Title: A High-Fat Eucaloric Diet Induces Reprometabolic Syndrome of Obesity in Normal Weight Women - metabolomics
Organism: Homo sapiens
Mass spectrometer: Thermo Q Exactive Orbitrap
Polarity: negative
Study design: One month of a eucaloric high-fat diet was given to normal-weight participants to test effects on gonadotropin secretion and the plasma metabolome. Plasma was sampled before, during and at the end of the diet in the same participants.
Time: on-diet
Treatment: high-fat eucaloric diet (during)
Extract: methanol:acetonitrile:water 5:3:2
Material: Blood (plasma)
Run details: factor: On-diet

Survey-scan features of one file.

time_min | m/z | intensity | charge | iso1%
1.86 | 353.071 | 2.8e5 | - | -
1.86 | 423.028 | 2.7e5 | - | -
1.86 | 357.014 | 2.7e5 | - | -
1.86 | 626.332 | 2.5e5 | - | -
1.86 | 321.081 | 2.4e5 | - | -
1.86 | 180.972 | 2.4e5 | - | -
1.86 | 375.053 | 2.1e5 | - | -
1.86 | 152.967 | 2.0e5 | - | -
1.86 | 425.131 | 2.0e5 | - | -
1.86 | 134.957 | 1.6e5 | - | -
1.86 | 76.967 | 1.6e5 | - | -
1.86 | 269.212 | 1.2e5 | - | -
1.86 | 381.048 | 1.1e5 | - | -
1.86 | 279.049 | 1.1e5 | - | -
1.86 | 310.164 | 1.1e5 | - | -
1.86 | 65.141 | 9.7e4 | - | -
1.86 | 383.007 | 9.3e4 | - | -
1.86 | 125.023 | 8.9e4 | - | -
1.86 | 490.149 | 8.5e4 | - | -
1.86 | 435.019 | 8.3e4 | - | -
1.86 | 249.116 | 8.1e4 | - | -
1.86 | 606.306 | 7.1e4 | - | -
1.86 | 563.075 | 6.7e4 | - | -
1.86 | 114.989 | 6.6e4 | - | -
1.86 | 327.095 | 6.1e4 | - | -
1.86 | 113.059 | 5.8e4 | - | -
1.86 | 257.104 | 4.9e4 | - | -
1.86 | 123.044 | 4.7e4 | - | -
1.86 | 197.082 | 4.3e4 | - | -
1.86 | 189.058 | 3.9e4 | - | -
1.87 | 71.271 | 3.0e5 | - | -
1.87 | 359.066 | 3.0e5 | - | -
1.87 | 482.262 | 2.2e5 | - | -
1.87 | 321.027 | 1.6e5 | - | -
1.87 | 521.119 | 1.3e5 | 1 | 47
1.87 | 289.077 | 9.7e4 | - | -
1.87 | 583.211 | 9.4e4 | - | -
1.87 | 96.959 | 9.4e4 | - | -
1.87 | 113.023 | 8.9e4 | - | -
1.87 | 243.071 | 8.0e4 | - | -
1.87 | 223.046 | 5.3e4 | - | -
1.88 | 159.067 | 2.6e5 | - | -
1.88 | 161.045 | 1.4e5 | - | -
1.88 | 172.062 | 9.5e4 | - | -
1.88 | 369.045 | 8.7e4 | - | -
1.88 | 185.082 | 6.8e4 | - | -
1.88 | 303.073 | 6.6e4 | - | -
1.88 | 333.136 | 3.7e5 | - | -
1.88 | 79.956 | 1.6e5 | - | -
1.88 | 222.066 | 1.4e5 | - | -
1.88 | 105.018 | 1.3e5 | - | -
1.88 | 308.066 | 1.2e5 | - | -
1.88 | 276.058 | 1.2e5 | - | -
1.88 | 102.955 | 1.1e5 | - | -
1.88 | 278.051 | 1.1e5 | - | -
1.88 | 122.974 | 8.7e4 | - | -
1.88 | 66.287 | 7.9e4 | - | -
1.88 | 255.196 | 6.6e4 | - | -
1.88 | 79.955 | 6.1e4 | - | -
1.88 | 111.044 | 4.6e4 | - | -
1.89 | 162.066 | 1.8e5 | - | -
1.89 | 281.089 | 1.5e5 | - | -
1.89 | 198.078 | 1.3e5 | - | -
1.89 | 116.024 | 1.3e5 | - | -
1.89 | 367.087 | 1.3e5 | - | -
1.89 | 187.062 | 1.2e5 | - | -
1.89 | 329.234 | 1.2e5 | - | -
1.89 | 133.040 | 1.2e5 | - | -
1.89 | 537.238 | 1.2e5 | - | -
1.89 | 269.069 | 1.1e5 | - | -
1.89 | 324.094 | 1.1e5 | - | -
1.89 | 135.044 | 1.1e5 | - | -
1.89 | 507.158 | 1.0e5 | - | -
1.89 | 95.951 | 9.2e4 | - | -
1.89 | 517.269 | 9.0e4 | - | -
1.89 | 160.051 | 8.4e4 | - | -
1.89 | 173.046 | 7.9e4 | - | -
1.89 | 595.495 | 7.8e4 | - | -
1.89 | 202.073 | 7.5e4 | - | -
1.89 | 164.082 | 7.5e4 | - | -
1.89 | 596.321 | 6.5e4 | - | -
1.89 | 139.039 | 6.4e4 | - | -
1.89 | 732.373 | 6.3e4 | - | -
1.89 | 361.082 | 6.2e4 | - | -
1.89 | 158.975 | 5.4e4 | - | -
1.89 | 686.368 | 5.3e4 | - | -
1.89 | 134.024 | 4.9e4 | - | -
1.89 | 345.769 | 4.8e4 | - | -
1.89 | 335.021 | 4.8e4 | - | -
1.89 | 74.775 | 4.7e4 | - | -
1.89 | 360.067 | 4.4e4 | - | -
1.89 | 568.363 | 2.6e5 | 1 | 35
1.89 | 182.988 | 2.2e5 | - | -
1.89 | 134.046 | 2.0e5 | - | -
1.89 | 315.182 | 2.0e5 | - | -
1.89 | 128.034 | 1.8e5 | - | -
1.89 | 489.147 | 1.7e5 | - | -
1.89 | 194.988 | 1.2e5 | - | -
1.89 | 215.010 | 1.2e5 | - | -
1.89 | 619.290 | 1.2e5 | - | -
